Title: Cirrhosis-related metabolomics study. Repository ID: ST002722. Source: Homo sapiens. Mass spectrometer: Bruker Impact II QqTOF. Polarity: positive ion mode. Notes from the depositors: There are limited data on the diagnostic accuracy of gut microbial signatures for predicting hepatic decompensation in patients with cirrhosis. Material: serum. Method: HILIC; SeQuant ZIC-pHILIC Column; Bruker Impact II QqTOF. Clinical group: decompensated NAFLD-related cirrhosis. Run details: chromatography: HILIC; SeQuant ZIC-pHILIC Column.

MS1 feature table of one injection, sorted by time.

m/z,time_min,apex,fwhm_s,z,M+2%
751.522,3.21,8.6e2,23,-,-
367.140,3.21,8.2e2,44,-,-
948.609,3.21,7.3e2,20,-,-
710.698,3.21,7.3e2,29,-,-
374.243,3.21,7.1e2,12,-,-
725.309,3.21,6.7e2,32,-,-
765.530,3.21,6.3e2,23,-,-
730.721,3.21,5.8e2,17,-,-
828.824,3.21,5.2e2,29,-,-
478.195,3.26,1.4e3,17,-,-
814.432,3.26,1.2e3,62,1,-
275.187,3.26,9.1e2,20,-,-
669.465,3.26,7.1e2,26,-,-
722.106,3.26,6.8e2,61,-,-
719.306,3.26,6.4e2,53,-,-
780.543,3.26,6.3e2,12,-,-
169.036,3.26,6.0e2,20,-,-
810.313,3.26,5.5e2,35,-,-
575.362,3.31,2.3e3,49,-,-
601.275,3.31,1.3e3,20,-,-
200.146,3.31,8.5e2,20,-,-
614.413,3.31,6.9e2,32,-,-
760.028,3.31,6.7e2,26,-,-
817.819,3.31,6.7e2,26,-,-
579.227,3.31,6.6e2,38,-,-
778.287,3.31,6.6e2,29,-,-
857.844,3.31,6.5e2,38,-,-
883.369,3.31,6.5e2,29,-,-
904.592,3.31,5.0e2,23,-,-
133.086,3.36,2.4e3,15,-,-
171.102,3.36,1.6e3,61,-,-
196.145,3.36,1.3e3,44,-,-
719.500,3.36,1.0e3,87,-,-
716.496,3.36,9.1e2,96,-,-
814.316,3.36,6.9e2,18,-,-
702.289,3.36,6.7e2,29,-,-
736.333,3.36,6.4e2,20,-,-
600.403,3.36,5.2e2,29,-,-
114.067,3.41,2.5e3,163,-,-
143.118,3.41,1.9e3,15,-,-
122.097,3.41,1.8e3,123,-,-
242.149,3.41,1.4e3,47,-,-
448.307,3.41,1.3e3,52,-,-
615.244,3.41,9.6e2,52,-,-
72.081,3.41,8.8e2,102,-,-
880.607,3.41,7.8e2,64,-,-
760.325,3.41,7.4e2,18,-,-
801.163,3.41,7.3e2,47,-,-
917.400,3.41,6.5e2,26,-,-
755.531,3.41,5.3e2,15,-,-
796.555,3.41,5.1e2,29,-,-
463.318,3.45,1.5e3,35,-,-
652.452,3.45,1.0e3,29,-,-
479.202,3.45,8.5e2,70,-,-
756.528,3.45,7.7e2,61,-,-
783.152,3.45,7.4e2,47,-,-
770.535,3.45,6.5e2,20,-,-
766.536,3.45,6.0e2,20,-,-
418.305,3.45,5.7e2,18,-,-
807.288,3.45,5.7e2,18,-,-
647.270,3.50,1.5e3,15,1,-
850.592,3.50,8.9e2,70,-,-
589.339,3.50,7.9e2,52,-,-
648.247,3.50,7.8e2,23,-,-
203.179,3.50,6.4e2,26,-,-
890.615,3.50,6.2e2,32,-,-
771.339,3.50,6.1e2,32,-,-
827.574,3.50,5.8e2,26,-,-
86.060,3.55,1.4e3,12,-,-
169.134,3.55,1.4e3,52,-,-
412.099,3.55,1.1e3,47,-,-
576.370,3.55,1.0e3,52,-,-
854.580,3.55,8.1e2,64,-,-
785.302,3.55,6.6e2,26,-,-
377.135,3.60,1.4e3,20,-,-
178.089,3.60,1.3e3,20,-,-
777.336,3.60,1.0e3,38,-,-
716.103,3.60,7.7e2,61,-,-
681.276,3.60,7.7e2,17,-,-
763.297,3.60,7.0e2,17,-,-
825.568,3.60,6.9e2,49,-,-
668.440,3.60,6.8e2,20,-,-
704.890,3.60,6.5e2,52,-,-
838.589,3.60,5.4e2,32,-,-
170.118,3.65,1.5e3,20,-,-
443.146,3.65,1.2e3,73,-,-
209.092,3.65,1.1e3,35,-,-
516.301,3.65,1.0e3,47,-,-
446.290,3.65,9.8e2,32,-,-
818.569,3.65,9.8e2,102,-,-
794.554,3.65,8.7e2,15,-,-
774.940,3.65,7.0e2,79,-,-
726.507,3.65,6.8e2,41,-,-
804.554,3.65,6.4e2,67,-,-
675.282,3.65,4.3e2,20,-,-
116.071,3.70,1.5e3,29,-,-
153.092,3.70,1.4e3,58,-,-
591.354,3.70,1.1e3,41,-,-
768.537,3.70,1.1e3,55,-,-
596.418,3.70,9.1e2,47,-,-
806.556,3.70,8.8e2,44,-,-
602.271,3.70,8.6e2,46,-,-
429.287,3.70,8.2e2,15,-,-
815.370,3.70,7.6e2,70,-,-
833.574,3.70,7.4e2,35,-,-
740.518,3.70,7.1e2,26,-,-
492.317,3.70,7.0e2,26,-,-
739.717,3.70,6.3e2,67,-,-
780.744,3.70,6.0e2,26,-,-
836.085,3.70,6.0e2,35,-,-
777.148,3.70,5.2e2,17,-,-
782.957,3.70,5.1e2,23,-,-
132.103,3.75,1.8e3,117,-,-
191.165,3.75,1.5e3,108,-,-
713.293,3.75,1.4e3,76,-,-
823.269,3.75,1.2e3,47,-,-
615.252,3.75,1.1e3,49,-,-
731.507,3.75,8.5e2,108,-,-
614.269,3.75,8.0e2,29,-,-
733.314,3.75,7.7e2,26,-,-
722.303,3.75,7.0e2,47,-,-
723.248,3.75,6.6e2,32,-,-
815.555,3.75,6.5e2,26,-,-
682.476,3.75,6.1e2,35,-,-
793.296,3.75,6.0e2,41,-,-
707.893,3.75,5.9e2,23,-,-
883.608,3.75,5.7e2,17,-,-
686.311,3.75,5.5e2,20,-,-
646.454,3.75,5.1e2,17,-,-
715.903,3.75,5.0e2,17,-,-
137.060,3.79,1.9e3,32,-,-
165.078,3.79,1.3e3,12,-,-
824.571,3.79,1.0e3,52,-,-
228.130,3.79,8.7e2,15,-,-
794.958,3.79,8.6e2,49,-,-
692.489,3.79,8.6e2,26,-,-
616.254,3.79,8.0e2,47,-,-
759.935,3.79,7.8e2,58,-,-
243.123,3.79,7.7e2,23,-,-
812.369,3.79,7.0e2,73,-,-
704.301,3.79,7.0e2,41,-,-
789.353,3.79,6.5e2,76,-,-
829.780,3.79,5.8e2,15,-,-
774.144,3.79,5.2e2,41,-,-
789.300,3.79,4.7e2,17,-,-
131.118,3.84,2.5e3,32,-,-
949.623,3.84,9.8e2,20,-,-
751.520,3.84,9.1e2,47,-,-
756.935,3.84,8.6e2,47,-,-
847.585,3.84,8.4e2,46,-,-
850.584,3.84,8.1e2,17,-,-
745.121,3.84,8.1e2,26,-,-
754.325,3.84,7.9e2,79,-,-
607.351,3.84,7.8e2,26,-,-
754.525,3.84,7.6e2,46,-,-
766.338,3.84,7.5e2,44,-,-
800.957,3.84,7.3e2,61,-,-
854.597,3.84,7.1e2,26,-,-
755.525,3.84,7.0e2,32,-,-
809.365,3.84,6.6e2,32,-,-
772.339,3.84,6.3e2,38,-,-
775.537,3.84,5.6e2,15,-,-
129.068,3.89,2.3e3,15,-,-
578.406,3.89,1.6e3,26,-,-
861.412,3.89,1.2e3,23,-,-
721.508,3.89,1.1e3,35,-,-
821.572,3.89,1.0e3,64,-,-
783.346,3.89,1.0e3,38,-,-
786.350,3.89,1.0e3,44,-,-
757.330,3.89,8.8e2,73,-,-
763.519,3.89,8.7e2,20,-,-
618.265,3.89,7.5e2,29,-,-
818.367,3.89,7.5e2,55,-,-
807.164,3.89,7.4e2,55,-,-
762.932,3.89,7.4e2,32,-,-
736.716,3.89,7.3e2,49,-,-
720.481,3.89,7.3e2,26,-,-
684.476,3.89,7.1e2,38,-,-
812.569,3.89,7.0e2,41,-,-
798.548,3.89,6.7e2,20,-,-
765.738,3.89,6.7e2,84,-,-
785.545,3.89,6.5e2,26,-,-
754.333,3.89,6.5e2,26,-,-
835.586,3.89,6.3e2,41,-,-
797.763,3.89,6.3e2,38,-,-
700.301,3.89,5.8e2,26,-,-
783.752,3.89,5.6e2,29,-,-
737.319,3.89,5.5e2,38,-,-
809.773,3.89,5.4e2,17,-,-
829.072,3.89,5.2e2,23,-,-
257.150,3.94,2.3e3,15,-,-
213.113,3.94,2.1e3,73,-,-
965.612,3.94,1.6e3,35,-,-
786.546,3.94,9.9e2,64,-,-
725.304,3.94,9.9e2,23,-,-
154.087,3.94,8.9e2,23,-,-
760.133,3.94,8.6e2,44,-,-
830.183,3.94,8.4e2,29,-,-
800.761,3.94,8.4e2,29,-,-
757.131,3.94,8.1e2,35,-,-
763.133,3.94,8.0e2,70,-,-
771.738,3.94,7.9e2,70,-,-
800.556,3.94,7.6e2,79,-,-
195.102,3.94,7.3e2,38,-,-
794.760,3.94,7.2e2,47,-,-
768.938,3.94,7.1e2,58,-,-
741.513,3.94,6.9e2,20,-,-
898.614,3.94,6.4e2,23,-,-
803.762,3.94,6.3e2,23,-,-
742.916,3.94,6.3e2,35,-,-
839.578,3.94,6.2e2,67,-,-
167.107,3.94,5.9e2,32,-,-
807.059,3.94,5.9e2,17,-,-
780.948,3.94,5.9e2,44,-,-
801.355,3.94,5.7e2,17,-,-
231.123,3.99,2.3e3,73,-,-
751.331,3.99,9.5e2,82,-,-
730.908,3.99,9.0e2,41,-,-
806.763,3.99,8.8e2,46,-,-
798.157,3.99,8.7e2,50,-,-
760.525,3.99,8.4e2,84,-,-
783.143,3.99,8.2e2,29,-,-
940.479,3.99,8.1e2,26,-,-
707.485,3.99,8.0e2,29,-,-
739.918,3.99,7.5e2,32,-,-
690.480,3.99,7.3e2,70,-,-
733.712,3.99,7.2e2,38,-,-
774.742,3.99,7.2e2,61,-,-
699.287,3.99,7.0e2,44,-,-
736.916,3.99,6.9e2,44,-,-
877.583,3.99,6.7e2,23,-,-
177.091,3.99,6.6e2,26,-,-
838.981,3.99,6.5e2,35,-,-
771.281,3.99,6.3e2,41,-,-
733.911,3.99,6.2e2,35,-,-
797.954,3.99,6.0e2,49,-,-
711.497,3.99,5.8e2,26,-,-
824.178,3.99,5.1e2,46,-,-
169.097,4.04,1.2e3,26,-,-
120.045,4.04,1.1e3,26,-,-
86.096,4.04,1.0e3,123,-,-
789.546,4.04,8.4e2,64,-,-
754.129,4.04,8.3e2,102,-,-
731.110,4.04,8.1e2,73,-,-
756.734,4.04,7.5e2,67,-,-
728.506,4.04,6.9e2,127,-,-
759.922,4.04,6.8e2,17,-,-
698.479,4.04,6.8e2,23,-,-
789.152,4.04,6.7e2,52,-,-
788.956,4.04,6.3e2,35,-,-
827.572,4.04,6.2e2,52,-,-
138.056,4.04,5.6e2,17,-,-
772.300,4.04,5.6e2,17,-,-
724.502,4.04,5.5e2,38,-,-
901.383,4.04,5.4e2,15,-,-
827.181,4.04,5.1e2,29,-,-
887.614,4.04,4.5e2,23,-,-
217.108,4.08,1.9e3,32,-,-
199.097,4.08,1.7e3,29,-,-
271.156,4.08,1.2e3,15,-,-
763.328,4.08,9.3e2,46,-,-
809.760,4.08,8.6e2,35,-,-
771.937,4.08,8.2e2,46,-,-
765.935,4.08,8.2e2,99,-,-
792.339,4.08,7.8e2,29,-,-
795.348,4.08,7.7e2,64,-,-
707.494,4.08,7.3e2,58,-,-
710.494,4.08,7.1e2,29,-,-
762.726,4.08,7.0e2,49,-,-
803.967,4.08,6.9e2,47,-,-
734.108,4.08,6.8e2,76,-,-
766.131,4.08,6.7e2,67,3,-
806.965,4.08,6.7e2,26,-,-
751.125,4.08,6.6e2,15,-,-
687.473,4.08,6.3e2,32,-,-
929.524,4.08,5.6e2,23,-,-
829.578,4.08,5.5e2,23,-,-
807.365,4.08,5.3e2,20,-,-
728.111,4.08,4.6e2,20,-,-
452.329,4.13,2.5e3,44,-,-
718.320,4.13,2.0e3,70,-,-
490.286,4.13,1.3e3,23,-,-
534.319,4.13,1.2e3,23,-,-
281.159,4.13,8.8e2,12,-,-
722.503,4.13,8.0e2,46,-,-
833.574,4.13,7.4e2,35,-,-
685.319,4.13,7.2e2,38,-,-
792.355,4.13,6.9e2,35,-,-
736.517,4.13,6.7e2,17,-,-
753.523,4.13,6.5e2,79,-,-
716.304,4.18,2.1e3,70,-,-
134.061,4.18,1.3e3,29,-,-
149.071,4.18,1.2e3,12,-,-
897.620,4.18,9.3e2,70,-,-
794.556,4.18,7.6e2,29,-,-
821.377,4.18,6.8e2,35,-,-
780.346,4.18,6.8e2,76,-,-
783.539,4.18,6.6e2,23,-,-
879.618,4.18,6.0e2,12,-,-
605.224,4.18,5.7e2,47,-,-
243.135,4.23,2.7e3,14,-,-
715.300,4.23,1.9e3,38,-,-
768.446,4.23,1.4e3,29,-,-
730.317,4.23,7.8e2,38,-,-
833.377,4.23,7.7e2,20,-,-
809.560,4.23,7.3e2,29,-,-
227.176,4.23,6.9e2,12,-,-
876.610,4.23,6.5e2,17,-,-
927.510,4.23,6.4e2,23,-,-
832.775,4.23,6.0e2,20,-,-
841.587,4.23,5.4e2,26,-,-
738.514,4.23,4.9e2,26,-,-
949.398,4.23,4.8e2,17,-,-
757.723,4.23,4.7e2,29,-,-
731.336,4.28,2.5e3,26,-,-
733.430,4.28,1.9e3,18,-,-
508.375,4.28,1.5e3,26,1,-
477.186,4.28,1.4e3,29,-,-
732.330,4.28,1.4e3,26,-,-
319.128,4.28,1.2e3,35,-,-
604.398,4.28,1.1e3,32,-,-
792.156,4.28,9.6e2,61,-,-
658.279,4.28,8.2e2,23,-,-
801.154,4.28,8.2e2,26,-,-
815.571,4.28,8.1e2,49,-,-
714.290,4.28,6.8e2,70,-,-
856.602,4.28,6.6e2,20,-,-
791.953,4.28,6.5e2,50,-,-
786.743,4.28,5.9e2,26,-,-
824.374,4.28,5.5e2,38,-,-
317.151,4.28,5.3e2,15,-,-
277.121,4.28,4.9e2,20,-,-
446.260,4.33,1.7e3,23,-,-
733.341,4.33,1.1e3,18,-,-
658.264,4.33,8.5e2,46,-,-
237.135,4.33,8.5e2,26,-,-
774.733,4.33,7.4e2,20,-,-
818.170,4.33,6.8e2,50,-,-
868.395,4.33,5.3e2,18,-,-
859.595,4.33,5.3e2,18,-,-
757.118,4.33,5.0e2,29,-,-
402.235,4.37,2.0e3,26,-,-
762.469,4.37,1.4e3,32,1,-
729.314,4.37,1.1e3,38,-,-
604.215,4.37,9.1e2,12,-,-
475.173,4.37,5.6e2,26,-,-
741.279,4.43,1.4e3,21,1,-
108.047,4.43,1.1e3,9,-,-
148.098,4.43,1.0e3,41,-,-
524.371,4.43,8.5e2,34,-,-
137.072,4.43,6.1e2,15,-,-
844.584,4.43,5.6e2,58,-,-
671.287,4.43,5.4e2,20,-,-
739.521,4.43,5.3e2,20,-,-
821.172,4.43,4.8e2,18,-,-
916.637,4.47,1.6e3,20,-,-
165.066,4.47,1.3e3,12,-,-
626.392,4.47,1.0e3,21,-,-
766.328,4.47,7.0e2,47,-,-
358.207,4.52,2.3e3,26,-,-
466.319,4.52,2.0e3,26,-,-
915.632,4.52,1.2e3,21,-,-
544.341,4.52,1.1e3,32,-,-
428.219,4.52,1.1e3,26,-,-
966.614,4.52,1.0e3,18,-,-
516.301,4.52,7.6e2,15,-,-
731.514,4.52,6.2e2,23,-,-
208.134,4.52,5.9e2,26,-,-
715.368,4.52,5.4e2,23,-,-
971.668,4.52,5.2e2,18,-,-
130.087,4.57,2.3e3,29,-,-
465.330,4.57,1.1e3,35,-,-
188.074,4.57,9.9e2,20,-,-
672.295,4.57,9.8e2,44,-,-
115.112,4.57,7.9e2,37,-,-
659.273,4.57,6.6e2,37,-,-
765.317,4.57,6.5e2,25,-,-
757.536,4.57,5.1e2,23,-,-
599.251,4.62,2.0e3,78,-,-
668.248,4.62,1.0e3,35,-,-
206.086,4.62,8.9e2,20,-,-
271.160,4.62,8.4e2,23,-,-
823.268,4.62,7.6e2,15,-,-
654.233,4.62,7.2e2,28,-,-
591.359,4.62,6.5e2,43,-,-
640.247,4.62,6.3e2,23,-,-
681.243,4.62,6.0e2,28,-,-
841.283,4.62,5.5e2,17,-,-
895.609,4.62,5.1e2,15,-,-
267.143,4.62,4.8e2,20,-,-
628.399,4.62,4.2e2,17,-,-
642.154,4.67,2.6e3,25,-,-
483.345,4.67,1.7e3,26,-,-
734.318,4.67,1.4e3,29,-,-
645.161,4.67,1.2e3,25,-,-
648.237,4.67,8.9e2,83,-,-
613.266,4.67,7.0e2,43,-,-
805.294,4.67,6.0e2,17,-,-
415.212,4.67,5.9e2,28,-,-
498.347,4.67,4.5e2,17,-,-
